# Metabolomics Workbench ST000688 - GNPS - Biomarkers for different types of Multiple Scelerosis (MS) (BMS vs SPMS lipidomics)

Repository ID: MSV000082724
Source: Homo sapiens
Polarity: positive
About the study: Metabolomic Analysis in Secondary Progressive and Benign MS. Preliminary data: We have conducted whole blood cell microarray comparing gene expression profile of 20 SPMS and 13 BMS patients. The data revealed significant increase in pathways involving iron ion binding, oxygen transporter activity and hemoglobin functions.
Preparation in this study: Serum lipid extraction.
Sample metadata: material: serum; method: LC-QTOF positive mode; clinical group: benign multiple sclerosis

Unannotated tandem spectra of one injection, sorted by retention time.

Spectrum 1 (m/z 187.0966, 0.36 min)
LARGE (> 25 %): 55.0559 / 83.0489 / 111.0424 / 187.0930. MEDIUM (5–25 %): 59.0501 / 101.0586 / 129.0521 / 169.0829. SMALL (≤ 5 %): 95.0830 / 123.0771 / 141.0892.

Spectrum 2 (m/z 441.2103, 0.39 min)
LARGE (> 25 %): 441.2103. MEDIUM (5–25 %): 112.8956 / 276.9020 / 277.1015. SMALL (≤ 5 %): 96.9220 / 136.9395 / 202.9701 / 218.9420 / 255.1195 / 260.9270 / 284.9735 / 295.1513 / 300.9451 / 309.0494 / 359.1055 / 383.1663 / 405.1526.

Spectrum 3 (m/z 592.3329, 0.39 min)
LARGE (> 25 %): 215.1264 / 429.2460 / 495.1384 / 557.2928 / 575.3053 / 592.3307. MEDIUM (5–25 %): 112.8953 / 114.8929 / 136.9392 / 218.9419 / 265.0439 / 270.8275 / 272.8262 / 276.9019 / 278.8995 / 284.9705 / 286.9793 / 292.8733 / 294.8729 / 300.9454 / 309.0502 / 316.9195 / 412.7892 / 428.1351 / 428.7578 / 429.0450 / 436.9495 / 447.2589 / 451.0111 / 494.7928 / 494.8199 / 494.9589 / 510.2029 / 510.2598 / 510.7662. SMALL (≤ 5 %): 314.9765.

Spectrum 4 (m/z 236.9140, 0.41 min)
LARGE (> 25 %): 136.9396 / 138.9380. MEDIUM (5–25 %): 236.9141.

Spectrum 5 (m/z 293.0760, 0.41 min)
LARGE (> 25 %): 112.8958 / 293.0761. MEDIUM (5–25 %): 136.9397.

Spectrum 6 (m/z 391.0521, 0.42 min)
LARGE (> 25 %): 112.8957 / 292.8755 / 293.0761 / 309.0500 / 391.0532. MEDIUM (5–25 %): 136.9398 / 309.0127.

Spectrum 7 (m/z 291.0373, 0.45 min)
LARGE (> 25 %): 291.0375. MEDIUM (5–25 %): 94.9304 / 96.9248 / 153.0667 / 170.0670 / 192.9065 / 208.9632 / 209.0129 / 209.1167 / 255.1727 / 273.1761. SMALL (≤ 5 %): 94.9431 / 129.0515 / 131.0897 / 145.1022 / 149.0607 / 178.1296 / 185.0913 / 203.0706 / 206.1290 / 231.0762.

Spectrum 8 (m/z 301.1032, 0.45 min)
LARGE (> 25 %): 136.9399 / 218.9425. MEDIUM (5–25 %): 202.9680 / 301.1064.

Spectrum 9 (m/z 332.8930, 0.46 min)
LARGE (> 25 %): 136.9400 / 234.9161. MEDIUM (5–25 %): 332.8928.

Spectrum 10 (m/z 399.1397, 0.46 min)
LARGE (> 25 %): 136.9394 / 218.9425 / 300.9458 / 316.9199 / 399.1414. MEDIUM (5–25 %): 234.9161. SMALL (≤ 5 %): 202.9676 / 317.1135.

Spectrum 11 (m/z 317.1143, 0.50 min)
LARGE (> 25 %): 136.9402 / 218.9428 / 317.1155. MEDIUM (5–25 %): 234.9165. SMALL (≤ 5 %): 299.1385.

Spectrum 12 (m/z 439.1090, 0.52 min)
LARGE (> 25 %): 379.2651 / 439.1051. MEDIUM (5–25 %): 160.9000 / 176.8737 / 377.2559 / 378.2667 / 379.1810. SMALL (≤ 5 %): 136.9376 / 202.9671 / 209.0928 / 275.0613 / 357.1088 / 357.1555 / 403.3153 / 421.3232.

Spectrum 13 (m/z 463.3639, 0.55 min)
LARGE (> 25 %): 88.1136 / 463.3628. MEDIUM (5–25 %): 376.2582.

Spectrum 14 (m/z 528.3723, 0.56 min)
LARGE (> 25 %): 528.3738. MEDIUM (5–25 %): 147.0986. SMALL (≤ 5 %): 87.0452 / 89.0595 / 117.0899 / 119.0882 / 129.0928 / 133.0861 / 141.1138 / 143.1078 / 176.8725 / 177.1072 / 187.1454 / 189.1083 / 191.1301 / 205.1442 / 209.1171 / 249.1712 / 263.1811 / 311.2549 / 395.2643 / 415.1946.

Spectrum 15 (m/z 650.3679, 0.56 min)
LARGE (> 25 %): 187.0985 / 398.2496 / 401.2157 / 414.2176 / 615.3376. MEDIUM (5–25 %): 215.1275 / 255.1566 / 273.1730 / 410.1159 / 437.1946 / 454.1776 / 487.2850 / 590.0750 / 633.3379. SMALL (≤ 5 %): 557.2844 / 633.3618.

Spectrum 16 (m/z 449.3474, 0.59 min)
LARGE (> 25 %): 449.3480. MEDIUM (5–25 %): 74.0979 / 376.2584. SMALL (≤ 5 %): 209.1280 / 275.1750 / 292.2007 / 302.1863.

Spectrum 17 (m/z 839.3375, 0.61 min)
LARGE (> 25 %): 425.1347 / 453.1659 / 464.3661. MEDIUM (5–25 %): 463.3629 / 839.3389. SMALL (≤ 5 %): 398.2410.

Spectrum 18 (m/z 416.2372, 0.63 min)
LARGE (> 25 %): 119.0855 / 120.0886 / 178.0312 / 179.0339. MEDIUM (5–25 %): 150.0361 / 311.0919 / 371.1120. SMALL (≤ 5 %): 151.0391.

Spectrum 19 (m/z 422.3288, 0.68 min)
LARGE (> 25 %): 377.2610. MEDIUM (5–25 %): 303.1891 / 376.2577.

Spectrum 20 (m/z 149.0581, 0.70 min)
LARGE (> 25 %): 65.0404 / 77.0401 / 105.0336 / 121.0288 / 149.0589. MEDIUM (5–25 %): 51.0246 / 53.0423 / 93.0356. SMALL (≤ 5 %): 51.0319.

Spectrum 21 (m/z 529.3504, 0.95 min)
LARGE (> 25 %): 473.1437. MEDIUM (5–25 %): 289.1747 / 365.1326 / 409.1760 / 469.2815 / 494.3844. SMALL (≤ 5 %): 307.1921 / 469.1737 / 469.2338.

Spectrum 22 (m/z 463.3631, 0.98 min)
LARGE (> 25 %): 88.1123 / 463.3636. SMALL (≤ 5 %): 59.0633 / 376.2605 / 381.1159 / 381.1738 / 399.3266 / 403.1317 / 410.3198 / 427.3134 / 445.3305.

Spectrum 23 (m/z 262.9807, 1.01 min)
LARGE (> 25 %): 104.9915 / 143.0543 / 234.0666 / 262.9796. MEDIUM (5–25 %): 81.0701 / 82.9973 / 101.0124 / 111.0000 / 137.0415 / 161.0650 / 161.0968 / 180.9748 / 181.0222 / 202.0863 / 203.0725 / 203.1080 / 203.1360 / 245.1340 / 245.1902 / 245.2198. SMALL (≤ 5 %): 101.9512 / 123.0816 / 147.1191 / 173.0950.

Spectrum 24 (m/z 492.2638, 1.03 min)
LARGE (> 25 %): 88.1130 / 184.0728 / 251.0453 / 307.1074 / 363.1736 / 419.2343 / 475.2909 / 492.2645. MEDIUM (5–25 %): 104.1080 / 324.1057 / 414.3532 / 432.2208 / 432.3512 / 433.2184 / 439.3596 / 457.3531 / 474.3604 / 475.2676 / 475.3292 / 475.3676.

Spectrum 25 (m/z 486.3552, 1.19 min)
LARGE (> 25 %): 88.1118 / 486.3533. MEDIUM (5–25 %): 184.0727 / 397.3418 / 405.3741 / 415.3564 / 423.3690 / 433.3657 / 450.3625 / 451.3749. SMALL (≤ 5 %): 100.1134 / 163.1520 / 199.0759 / 383.1087 / 415.3059.

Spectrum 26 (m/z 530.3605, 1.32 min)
LARGE (> 25 %): 88.1131 / 389.2657 / 530.3591. MEDIUM (5–25 %): 103.0399 / 281.2492 / 317.2694 / 387.1919 / 471.2465 / 479.1903. SMALL (≤ 5 %): 104.1050 / 157.0444 / 184.0713 / 269.2301 / 299.2563 / 497.2022 / 520.3334.

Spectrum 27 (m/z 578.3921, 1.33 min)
LARGE (> 25 %): 520.3378. MEDIUM (5–25 %): 184.0723 / 502.3258 / 578.3898.

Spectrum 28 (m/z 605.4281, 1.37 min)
LARGE (> 25 %): 605.4273. MEDIUM (5–25 %): 86.0968 / 534.3538. SMALL (≤ 5 %): 71.0742 / 104.1080 / 184.0737 / 198.0917 / 230.2463 / 310.1048 / 321.1242 / 442.3252 / 461.2010 / 461.2432 / 462.2085 / 463.2306 / 483.2462 / 502.1844 / 507.2471 / 520.3367 / 542.3259 / 543.3237 / 545.3132 / 546.3474 / 547.2190 / 547.3549 / 561.2617 / 564.3007 / 575.3062 / 575.8065 / 587.4246 / 603.4765.

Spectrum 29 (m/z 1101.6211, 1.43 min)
LARGE (> 25 %): 1101.6262. MEDIUM (5–25 %): 558.2936 / 582.2945. SMALL (≤ 5 %): 104.1087 / 499.2202 / 518.3201 / 519.3251 / 523.2196 / 542.3238 / 543.3218 / 1041.5830 / 1098.0709.

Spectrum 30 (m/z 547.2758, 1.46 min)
LARGE (> 25 %): 184.0728 / 185.0760 / 547.2782. MEDIUM (5–25 %): 59.0622 / 104.1066 / 529.3491 / 530.3744.

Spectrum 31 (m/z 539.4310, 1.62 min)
LARGE (> 25 %): 503.4088 / 521.4177 / 522.4222 / 539.4261. MEDIUM (5–25 %): 205.1557 / 343.2704 / 361.2744 / 379.2837 / 391.3559 / 407.3412 / 437.2025 / 457.1819 / 467.3886 / 485.3897 / 486.3984 / 504.4059. SMALL (≤ 5 %): 223.1664.

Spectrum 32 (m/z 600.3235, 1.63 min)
LARGE (> 25 %): 104.1072 / 437.2039 / 459.2462 / 518.3200 / 600.3220. MEDIUM (5–25 %): 415.2509 / 540.3033. SMALL (≤ 5 %): 105.1105.

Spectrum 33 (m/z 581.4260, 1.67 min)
LARGE (> 25 %): 581.4276. MEDIUM (5–25 %): 86.0977 / 510.3537. SMALL (≤ 5 %): 71.0750 / 184.0733 / 198.0894 / 496.3396 / 523.3568 / 551.3110.

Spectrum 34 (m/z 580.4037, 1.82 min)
LARGE (> 25 %): 522.3547. MEDIUM (5–25 %): 184.0726 / 504.3441 / 580.4051.

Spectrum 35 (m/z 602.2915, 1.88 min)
LARGE (> 25 %): 485.2626 / 544.3361 / 602.2953. MEDIUM (5–25 %): 104.1072 / 439.3420.

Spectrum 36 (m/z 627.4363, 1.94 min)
LARGE (> 25 %): 325.2122 / 627.4346. MEDIUM (5–25 %): 545.3391. SMALL (≤ 5 %): 104.1094 / 301.1400 / 463.2189 / 464.2229 / 486.2650 / 510.3536 / 544.3414.

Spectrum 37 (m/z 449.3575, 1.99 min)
LARGE (> 25 %): 403.3571 / 413.3413 / 431.3512 / 449.3583. MEDIUM (5–25 %): 279.2325 / 291.2000 / 389.1948 / 389.3406 / 390.2709 / 395.3280 / 414.3522. SMALL (≤ 5 %): 59.0615 / 67.0563 / 85.1023 / 131.0840 / 185.1299 / 223.1699 / 319.2580 / 333.2805 / 389.3485 / 393.0891.

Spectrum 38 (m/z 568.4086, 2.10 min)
LARGE (> 25 %): 510.3542. MEDIUM (5–25 %): 184.0729 / 492.3432 / 568.4059. SMALL (≤ 5 %): 104.1072 / 509.2623.

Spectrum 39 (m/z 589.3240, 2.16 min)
LARGE (> 25 %): 589.3267. MEDIUM (5–25 %): 59.0625 / 311.2549. SMALL (≤ 5 %): 293.1483 / 309.2039 / 317.2085 / 319.2272 / 337.2348 / 339.2497 / 425.3227 / 426.3310 / 434.1512 / 469.1696 / 529.3192 / 531.2711 / 531.3589 / 554.3776 / 571.4387.

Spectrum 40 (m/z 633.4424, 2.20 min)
LARGE (> 25 %): 573.4151. MEDIUM (5–25 %): 573.3445 / 591.4252.
